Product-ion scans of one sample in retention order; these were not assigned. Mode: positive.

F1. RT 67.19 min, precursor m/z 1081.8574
mz: 478.500; 504.524; 506.554; 520.755; 521.696; 541.854; 603.816; 604.824; 781.194; 781.929; 969.168; 970.232; 1022.232; 1024.298; 1049.411; 1050.303; 1063.292; 1064.358
rel_int: 22; 14; 16; 20; 15; 34; 19; 17; 15; 18; 17; 17; 40; 14; 22; 56; 59; 100

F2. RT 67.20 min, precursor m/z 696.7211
mz: 156.138; 352.393; 353.397; 408.456; 422.472; 423.475; 454.462; 455.465; 468.477; 469.480; 482.492; 483.496; 585.443; 650.680; 651.684; 678.713; 679.716; 696.725
rel_int: 6; 31; 11; 10; 14; 6; 15; 7; 100; 49; 13; 8; 5; 7; 5; 8; 8; 9

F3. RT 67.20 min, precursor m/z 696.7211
mz: 468.651; 482.665; 483.651; 496.710; 566.772; 580.753; 634.885; 636.899; 637.896; 641.711; 650.900; 651.878; 661.978; 662.938; 663.902; 678.965; 679.903; 680.683
rel_int: 85; 12; 4; 4; 4; 6; 3; 5; 3; 33; 7; 4; 3; 5; 4; 100; 68; 4

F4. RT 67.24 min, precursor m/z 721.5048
mz: 95.085; 97.101; 123.117; 128.070; 184.073; 185.077; 620.633
rel_int: 2; 3; 3; 3; 100; 6; 2

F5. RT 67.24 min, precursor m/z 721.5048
mz: 184.155; 563.840; 579.885; 580.892; 621.010; 662.042; 662.986; 664.020; 665.040; 665.839; 677.057; 685.029; 685.985; 687.037; 689.265; 702.940; 703.926; 704.889
rel_int: 49; 8; 15; 17; 13; 14; 26; 25; 8; 11; 9; 10; 7; 14; 8; 100; 97; 26

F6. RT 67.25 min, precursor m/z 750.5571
mz: 184.189; 507.699; 519.747; 548.842; 549.793; 609.865; 663.058; 692.936; 694.032; 694.896; 703.051; 704.031; 707.778; 715.007; 716.059; 732.029; 732.974; 733.945
rel_int: 11; 11; 10; 15; 68; 9; 48; 12; 24; 15; 100; 28; 29; 12; 16; 45; 95; 48

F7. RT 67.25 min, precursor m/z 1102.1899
mz: 473.542; 489.562; 498.720; 501.691; 515.688; 517.612; 524.847; 538.967; 541.594; 550.838; 551.854; 552.850; 564.868; 578.838; 763.957; 836.025; 1042.543; 1084.304
rel_int: 12; 3; 3; 11; 12; 6; 7; 33; 5; 89; 27; 100; 48; 21; 4; 5; 3; 17

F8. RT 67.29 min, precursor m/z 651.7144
mz: 231.221; 273.294; 295.347; 296.345; 564.769; 581.804; 591.873; 595.680; 604.853; 605.892; 606.820; 615.934; 621.864; 623.912; 632.898; 633.852; 634.839
rel_int: 28; 26; 5; 10; 18; 5; 4; 8; 7; 12; 4; 7; 7; 5; 40; 100; 22

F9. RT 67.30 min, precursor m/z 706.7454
mz: 95.086; 111.117; 123.117; 124.999; 184.073; 185.077; 706.744
rel_int: 2; 2; 2; 2; 100; 2; 25

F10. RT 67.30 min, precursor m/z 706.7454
mz: 184.154; 185.055; 385.453; 398.686; 523.879; 565.847; 580.740; 594.829; 643.910; 646.989; 648.853; 649.861; 650.834; 670.927; 671.926; 688.092; 688.959; 689.919
rel_int: 24; 3; 3; 3; 3; 3; 3; 3; 3; 4; 20; 3; 5; 6; 5; 23; 100; 29

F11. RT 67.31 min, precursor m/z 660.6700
mz: 293.196; 630.907; 642.186; 642.926; 643.713
rel_int: 6; 17; 10; 100; 4

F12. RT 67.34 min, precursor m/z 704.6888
mz: 95.086; 109.101; 111.117; 123.117; 137.132; 184.073; 185.077; 264.268; 340.292; 522.589; 686.669
rel_int: 3; 4; 3; 4; 2; 100; 10; 4; 4; 2; 5

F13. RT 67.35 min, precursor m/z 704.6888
mz: 184.099; 185.144; 364.383; 365.453; 522.764; 563.809; 644.867; 646.820; 647.796; 648.851; 668.733; 685.959; 686.899; 687.864
rel_int: 9; 3; 3; 4; 4; 3; 4; 3; 5; 5; 5; 12; 100; 5

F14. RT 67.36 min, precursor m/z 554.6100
mz: 535.965; 537.053
rel_int: 100; 6

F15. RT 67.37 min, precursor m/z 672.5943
mz: 95.086; 97.101; 109.101; 123.117; 150.022; 284.331; 330.282; 338.342; 420.314; 540.597; 541.603; 555.615
rel_int: 3; 2; 4; 3; 100; 99; 8; 2; 2; 4; 4; 2

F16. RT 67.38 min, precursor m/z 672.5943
mz: 150.046; 402.386; 420.455; 538.768; 539.788; 540.820; 541.776; 553.812; 554.796; 555.810; 608.861; 609.881; 613.905; 615.792; 616.761; 653.880; 654.841; 655.794
rel_int: 10; 27; 100; 3; 11; 25; 7; 7; 20; 7; 10; 4; 2; 5; 3; 17; 21; 12

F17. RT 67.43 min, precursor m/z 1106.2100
mz: 296.331; 297.335; 552.607; 553.610; 554.614
rel_int: 3; 2; 52; 100; 51

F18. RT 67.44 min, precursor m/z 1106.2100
mz: 552.864; 553.811; 554.771; 555.422
rel_int: 52; 100; 48; 2

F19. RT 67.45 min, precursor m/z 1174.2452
mz: 130.085; 131.012; 142.008; 222.035; 267.268; 323.330; 466.040; 509.036; 548.389; 552.607; 553.596; 622.694; 650.668; 802.925; 849.713; 863.241; 1056.605; 1160.001
rel_int: 4; 3; 4; 3; 79; 65; 4; 4; 4; 100; 5; 94; 4; 4; 4; 5; 4; 5

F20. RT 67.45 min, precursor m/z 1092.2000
mz: 282.316; 296.331; 297.335; 538.591; 539.595; 540.598; 552.607; 553.611; 554.614
rel_int: 2; 5; 4; 53; 96; 44; 49; 100; 49

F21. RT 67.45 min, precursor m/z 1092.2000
mz: 538.825; 539.794; 540.773; 552.822; 553.791; 554.786
rel_int: 69; 94; 27; 70; 100; 32

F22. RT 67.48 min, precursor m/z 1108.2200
mz: 216.999; 296.331; 297.333; 302.287; 536.599; 552.606; 553.610; 554.614; 555.617; 556.620; 742.671
rel_int: 2; 2; 3; 2; 2; 15; 71; 100; 70; 17; 2

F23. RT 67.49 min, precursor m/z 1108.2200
mz: 552.847; 553.829; 554.819; 555.818; 556.803
rel_int: 17; 68; 100; 69; 19

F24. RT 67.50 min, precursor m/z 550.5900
mz: 169.025; 184.135; 293.172; 514.946
rel_int: 90; 98; 100; 84

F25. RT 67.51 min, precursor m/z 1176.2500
mz: 552.918; 553.848; 554.855; 622.941; 623.943; 624.909
rel_int: 15; 15; 7; 46; 100; 70

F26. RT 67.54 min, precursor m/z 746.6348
mz: 184.152; 552.819; 553.791; 605.766; 728.045; 729.058
rel_int: 7; 100; 2; 19; 4; 10

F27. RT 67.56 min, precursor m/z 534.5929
mz: 270.706; 283.689; 287.021; 293.831; 310.794; 311.691; 324.713; 325.789; 352.789; 353.762; 415.943; 464.827; 492.188; 500.957; 507.996; 516.905; 517.827; 519.001
rel_int: 13; 74; 8; 9; 13; 9; 100; 49; 21; 25; 9; 12; 9; 8; 13; 11; 10; 9

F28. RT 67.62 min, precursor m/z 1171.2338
mz: 554.948; 566.202; 568.632; 580.478; 583.888; 584.717; 586.872; 587.686; 609.680; 610.704; 611.720; 618.857; 620.049; 808.987; 920.075; 1139.312; 1152.493; 1153.307
rel_int: 24; 21; 41; 22; 25; 61; 20; 20; 20; 61; 21; 39; 75; 19; 36; 46; 21; 100

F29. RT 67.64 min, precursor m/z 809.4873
mz: 263.225; 319.669; 321.700; 340.097; 341.199; 418.344; 436.484; 684.942; 685.954; 712.059; 749.754; 750.780; 753.156; 753.948; 765.095; 790.936; 792.074; 792.730
rel_int: 4; 6; 7; 74; 5; 6; 10; 4; 4; 4; 20; 28; 6; 21; 4; 21; 100; 96

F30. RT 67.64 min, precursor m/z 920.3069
mz: 146.982; 149.045; 167.055; 207.032; 209.011; 221.084; 225.043; 227.022; 239.094; 281.051; 285.009; 295.103; 299.061; 313.113; 355.070; 359.027; 369.122
rel_int: 3; 56; 19; 3; 5; 100; 80; 6; 62; 27; 4; 30; 48; 6; 12; 4; 12

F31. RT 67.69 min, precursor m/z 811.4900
mz: 340.148; 341.204; 342.232; 418.665; 419.735; 434.977; 435.685; 436.656; 453.766; 615.826; 751.971; 752.775; 753.719; 755.006; 776.317; 793.204; 794.450; 795.160
rel_int: 14; 8; 9; 29; 36; 7; 100; 68; 3; 3; 8; 13; 4; 9; 4; 21; 97; 4

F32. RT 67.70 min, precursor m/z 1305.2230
mz: 530.144; 552.762; 555.030; 665.731; 699.752; 701.714; 717.841; 744.883; 754.917; 764.938; 952.259; 1033.737; 1224.681; 1232.434; 1246.658; 1274.609; 1288.526; 1289.589
rel_int: 23; 42; 25; 25; 30; 32; 18; 20; 22; 16; 24; 17; 20; 17; 16; 16; 100; 33

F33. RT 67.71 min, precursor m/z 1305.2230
mz: 552.793; 694.772; 702.969; 726.857; 735.985; 744.816; 753.138; 753.946; 904.727; 945.473; 1039.059; 1103.125; 1128.810; 1193.449; 1247.298; 1249.406; 1273.593; 1287.468
rel_int: 92; 24; 41; 24; 41; 48; 57; 44; 35; 32; 25; 29; 24; 35; 25; 22; 23; 100

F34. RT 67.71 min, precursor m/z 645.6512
mz: 295.338; 323.323; 337.403; 351.402; 379.449; 393.466; 449.670; 505.740; 519.764; 533.773; 543.702; 547.679; 561.739; 575.843; 587.769; 589.856; 609.800; 627.788
rel_int: 5; 7; 7; 9; 9; 11; 11; 12; 12; 6; 5; 7; 11; 7; 5; 6; 12; 100

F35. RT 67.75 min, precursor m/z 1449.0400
mz: 749.942; 845.694; 847.403; 850.795; 851.988; 855.729; 871.782; 872.876; 873.791; 874.696; 875.953; 881.716; 887.810; 1290.479; 1337.677; 1388.432; 1430.578; 1432.253
rel_int: 23; 61; 33; 86; 22; 33; 57; 77; 100; 43; 41; 22; 30; 22; 37; 31; 28; 42

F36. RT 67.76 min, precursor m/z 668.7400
mz: 248.258; 440.707; 513.080; 538.796; 551.904; 552.917; 566.866; 567.877; 571.671; 583.967; 594.937; 610.524; 612.789; 623.797; 633.849; 650.282; 650.934; 651.891
rel_int: 10; 24; 11; 15; 24; 43; 10; 12; 12; 12; 10; 12; 10; 11; 28; 18; 100; 30

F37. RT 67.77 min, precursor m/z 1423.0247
mz: 547.796; 573.825; 574.862; 576.955; 601.803; 602.844; 821.394; 822.124; 845.819; 846.796; 847.725; 848.777; 849.864; 850.783; 871.063; 875.859; 876.829; 1405.643
rel_int: 20; 20; 24; 39; 35; 18; 28; 40; 17; 21; 52; 84; 100; 73; 20; 40; 28; 61

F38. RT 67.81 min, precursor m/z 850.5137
mz: 550.874; 551.855; 552.780; 565.804; 576.705; 665.735; 709.866; 750.034; 790.934; 791.953; 793.186; 793.962; 794.987; 807.070; 807.875; 832.090; 833.014; 833.892
rel_int: 35; 17; 18; 9; 100; 9; 14; 9; 12; 35; 14; 23; 75; 10; 14; 75; 92; 19

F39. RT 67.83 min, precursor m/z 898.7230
mz: 184.142; 476.529; 477.684; 613.740; 614.730; 615.783; 713.944; 786.053; 787.006; 821.869; 838.130; 839.099; 839.992; 841.103; 863.114; 880.129; 881.108; 882.038
rel_int: 100; 55; 18; 27; 26; 8; 12; 15; 11; 10; 8; 7; 9; 5; 6; 56; 58; 9

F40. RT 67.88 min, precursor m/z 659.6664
mz: 463.650; 477.691; 491.703; 505.775; 519.796; 533.738; 547.641; 561.849; 571.843; 575.865; 589.831; 601.823; 603.809; 613.876; 623.884; 640.874; 641.869; 642.845
rel_int: 7; 6; 6; 6; 7; 7; 5; 6; 5; 6; 6; 7; 10; 5; 13; 7; 100; 8

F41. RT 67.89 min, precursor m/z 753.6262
mz: 585.443; 641.505; 697.568; 753.631
rel_int: 13; 100; 40; 13

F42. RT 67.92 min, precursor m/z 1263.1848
mz: 553.057; 601.018; 603.917; 633.833; 634.647; 650.747; 654.797; 660.698; 675.747; 676.790; 686.545; 710.913; 927.183; 982.126; 999.224; 1151.459; 1245.418; 1246.551
rel_int: 76; 28; 49; 30; 37; 67; 30; 59; 33; 99; 30; 37; 36; 42; 34; 68; 100; 47

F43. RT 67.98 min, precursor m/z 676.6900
mz: 533.849; 616.905; 618.743; 619.862; 620.817; 623.817; 631.009; 634.875; 640.826; 641.848; 643.929; 644.993; 647.095; 648.977; 657.919; 658.890; 659.862; 660.679
rel_int: 3; 3; 4; 4; 11; 4; 4; 4; 5; 17; 3; 8; 3; 9; 13; 95; 100; 3

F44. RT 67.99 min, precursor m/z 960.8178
mz: 577.774; 605.756; 641.720; 643.867; 669.804; 898.099; 900.198; 902.259; 903.143; 908.127; 910.017; 924.161; 925.168; 926.076; 927.063; 942.154; 943.142; 944.089
rel_int: 13; 16; 13; 16; 9; 7; 7; 7; 14; 32; 73; 17; 29; 100; 12; 24; 68; 100

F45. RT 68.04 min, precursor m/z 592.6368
mz: 494.766; 562.840; 573.837; 574.847; 575.800
rel_int: 29; 21; 18; 100; 34

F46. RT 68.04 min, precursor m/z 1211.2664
mz: 552.968; 598.718; 606.652; 608.635; 610.768; 623.681; 624.748; 625.753; 626.841; 634.767; 636.746; 650.806; 652.841; 873.041; 945.069; 1177.753; 1193.334; 1194.205
rel_int: 44; 61; 40; 38; 30; 53; 70; 30; 48; 30; 28; 97; 50; 42; 30; 28; 100; 36

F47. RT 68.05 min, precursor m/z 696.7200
mz: 468.677; 482.753; 579.877; 631.952; 633.919; 636.773; 638.908; 639.758; 640.872; 641.763; 648.877; 650.931; 660.926; 661.956; 662.992; 677.958; 678.912; 679.766
rel_int: 8; 4; 4; 3; 5; 5; 5; 4; 4; 4; 4; 4; 7; 5; 6; 16; 100; 18

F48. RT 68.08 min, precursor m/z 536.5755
mz: 296.331; 297.335; 536.570
rel_int: 5; 7; 100

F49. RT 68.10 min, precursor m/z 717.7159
mz: 576.716; 643.854; 657.935; 658.924; 659.878; 660.866; 661.841; 662.974; 669.872; 671.001; 671.932; 675.081; 681.932; 685.870; 687.997; 698.956; 699.916; 700.955
rel_int: 11; 3; 7; 3; 5; 14; 82; 3; 3; 2; 12; 3; 9; 5; 2; 24; 100; 9

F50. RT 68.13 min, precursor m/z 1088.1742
mz: 360.730; 474.543; 500.591; 501.578; 502.546; 503.657; 527.592; 529.619; 536.782; 538.641; 552.859; 587.802; 821.998; 948.155; 1012.373; 1028.126; 1046.145; 1070.250
rel_int: 8; 6; 10; 100; 23; 16; 8; 7; 28; 6; 63; 7; 17; 10; 7; 6; 8; 46

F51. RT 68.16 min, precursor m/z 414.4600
mz: 117.912; 199.108; 204.201; 294.299; 297.223; 312.732; 314.370; 324.713; 326.656; 354.376; 368.382; 378.452; 379.445; 397.454
rel_int: 36; 15; 10; 21; 19; 19; 14; 100; 59; 32; 12; 31; 24; 13

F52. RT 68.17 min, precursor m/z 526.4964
mz: 507.571; 511.469; 526.498
rel_int: 1; 1; 100

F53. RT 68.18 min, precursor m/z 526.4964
mz: 525.860; 526.709
rel_int: 19; 100

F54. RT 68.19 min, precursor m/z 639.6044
mz: 145.176; 173.226; 219.201; 243.285; 426.728; 604.823; 620.966; 621.864; 622.866
rel_int: 25; 81; 22; 14; 13; 21; 58; 100; 36

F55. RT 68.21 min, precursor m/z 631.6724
mz: 151.148; 179.206; 193.238; 505.666; 518.845; 519.712; 547.774; 557.833; 571.646; 573.207; 573.859; 575.729; 589.817; 595.857; 599.828; 612.881; 613.830; 614.770
rel_int: 4; 3; 4; 3; 8; 3; 4; 3; 3; 3; 7; 6; 3; 4; 25; 8; 100; 6

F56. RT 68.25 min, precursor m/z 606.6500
mz: 547.933; 548.866; 556.837; 564.774; 570.808; 574.831; 587.932; 588.861; 589.921
rel_int: 4; 17; 5; 6; 5; 7; 14; 100; 20

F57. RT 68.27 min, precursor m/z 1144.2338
mz: 487.672; 515.616; 531.636; 552.814; 557.685; 558.782; 566.797; 582.423; 583.746; 592.321; 592.947; 604.941; 805.750; 891.673; 1084.299; 1112.323; 1126.319; 1127.271
rel_int: 10; 3; 3; 33; 12; 2; 5; 2; 6; 2; 100; 3; 3; 4; 7; 2; 11; 3

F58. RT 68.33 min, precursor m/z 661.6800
mz: 338.400; 451.651; 562.770; 563.872; 577.778; 585.850; 587.899; 601.948; 603.873; 604.949; 605.769; 615.948; 619.890; 625.869; 629.921; 642.942; 643.871; 644.858
rel_int: 3; 3; 3; 2; 4; 3; 3; 3; 5; 6; 33; 3; 7; 18; 3; 18; 100; 7

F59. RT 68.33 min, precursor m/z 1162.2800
mz: 296.331; 297.335; 300.326; 301.328; 356.386; 357.389; 552.608; 553.610; 554.613; 608.669; 609.673; 610.676; 652.690
rel_int: 7; 2; 10; 6; 3; 2; 36; 68; 33; 54; 100; 57; 5

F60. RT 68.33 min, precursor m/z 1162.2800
mz: 552.835; 553.835; 554.867; 608.938; 609.922; 610.896; 611.945; 1144.296
rel_int: 25; 48; 21; 46; 100; 55; 2; 2

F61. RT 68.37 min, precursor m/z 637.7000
mz: 97.101; 267.269; 282.288; 284.294; 314.340; 315.345; 324.354; 338.350; 352.391; 353.395; 371.412; 380.425; 381.423; 535.599; 581.607; 618.694; 619.656; 637.709
rel_int: 2; 1; 1; 1; 2; 2; 2; 2; 2; 2; 2; 2; 1; 1; 3; 3; 19; 100

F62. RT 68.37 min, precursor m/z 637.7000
mz: 581.675; 589.921; 591.836; 602.834; 605.888; 607.942; 609.939; 618.917; 619.876; 620.805
rel_int: 13; 2; 4; 7; 4; 5; 5; 13; 100; 14

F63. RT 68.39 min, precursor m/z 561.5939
mz: 123.075; 137.123; 165.206; 179.183; 239.283; 249.312; 281.303; 323.376; 449.702; 463.663; 477.674; 487.702; 491.748; 505.720; 525.826; 542.808; 543.739; 544.637
rel_int: 7; 6; 10; 8; 4; 4; 7; 10; 16; 13; 19; 4; 13; 16; 8; 10; 100; 6

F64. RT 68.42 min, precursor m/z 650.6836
mz: 351.410; 382.692; 408.726; 510.830; 536.820; 537.916; 563.014; 590.874; 592.982; 594.789; 604.878; 615.951; 620.993; 622.020; 623.039; 632.038; 632.907; 633.880
rel_int: 2; 3; 2; 2; 2; 2; 2; 2; 12; 6; 2; 9; 3; 3; 3; 5; 100; 29

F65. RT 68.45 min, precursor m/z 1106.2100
mz: 296.330; 297.334; 552.607; 553.610; 554.613
rel_int: 4; 4; 51; 100; 53

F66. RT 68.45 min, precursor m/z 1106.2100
mz: 552.880; 553.853; 554.823
rel_int: 48; 100; 49

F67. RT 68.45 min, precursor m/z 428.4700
mz: 100.112; 338.378; 339.381; 340.385; 341.395; 342.401; 356.390; 357.392; 358.395; 384.447; 428.473
rel_int: 2; 14; 60; 100; 10; 7; 5; 46; 85; 5; 86

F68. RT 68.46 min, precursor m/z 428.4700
mz: 142.151; 143.187; 285.111; 317.356; 344.356; 393.705
rel_int: 85; 58; 78; 55; 100; 65

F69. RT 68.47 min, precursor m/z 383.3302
mz: 131.141; 149.185; 185.088; 191.216; 199.252; 215.216; 243.293; 244.077; 295.313; 323.331; 327.173; 338.703; 348.415; 366.328
rel_int: 6; 16; 7; 13; 19; 10; 17; 6; 8; 20; 100; 10; 6; 26

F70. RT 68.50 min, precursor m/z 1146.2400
mz: 529.622; 552.846; 553.951; 559.723; 561.743; 566.836; 579.944; 580.959; 585.714; 592.848; 594.073; 594.881; 609.062; 623.003; 1074.267; 1086.398; 1114.333; 1128.377
rel_int: 7; 58; 5; 7; 20; 7; 7; 11; 14; 6; 15; 100; 11; 8; 13; 4; 79; 13

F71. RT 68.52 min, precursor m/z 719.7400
mz: 184.112; 452.757; 577.805; 578.741; 605.836; 659.954; 660.779; 661.831; 662.859; 663.830; 673.969; 684.053; 688.002; 691.015; 691.991; 700.932; 701.922; 702.904
rel_int: 11; 2; 4; 38; 2; 6; 8; 14; 100; 50; 3; 7; 3; 2; 5; 28; 63; 12

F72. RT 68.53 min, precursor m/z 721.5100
mz: 95.086; 97.102; 109.101; 183.174; 184.073; 185.077; 211.205; 217.122; 220.170; 267.269; 323.331; 469.194; 590.658; 591.663; 595.337; 664.607; 680.723; 702.739
rel_int: 3; 3; 3; 10; 100; 8; 4; 3; 3; 3; 3; 5; 4; 3; 11; 3; 3; 7

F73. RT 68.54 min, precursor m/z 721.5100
mz: 184.150; 469.494; 590.853; 591.976; 595.504; 636.836; 661.018; 661.856; 662.758; 663.869; 664.834; 665.905; 684.939; 685.919; 686.968; 702.943; 703.921; 704.894
rel_int: 29; 7; 21; 11; 42; 7; 12; 10; 11; 18; 25; 13; 11; 10; 6; 93; 100; 10

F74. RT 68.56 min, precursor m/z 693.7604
mz: 203.163; 231.242; 273.307; 409.665; 552.826; 592.886; 623.923; 633.980; 634.932; 635.877; 637.848; 646.956; 647.878; 658.935; 659.929; 674.903; 675.924; 676.932
rel_int: 5; 18; 28; 5; 6; 10; 5; 6; 6; 6; 9; 6; 6; 8; 5; 43; 100; 35

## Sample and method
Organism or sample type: Homo sapiens
Instrument: LTQ Orbitrap Velos
Preparation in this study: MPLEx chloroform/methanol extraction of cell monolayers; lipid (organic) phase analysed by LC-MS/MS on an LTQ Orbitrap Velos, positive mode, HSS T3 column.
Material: primary human airway epithelial cells
Treatment: mock infection
Time: 24 h
Method: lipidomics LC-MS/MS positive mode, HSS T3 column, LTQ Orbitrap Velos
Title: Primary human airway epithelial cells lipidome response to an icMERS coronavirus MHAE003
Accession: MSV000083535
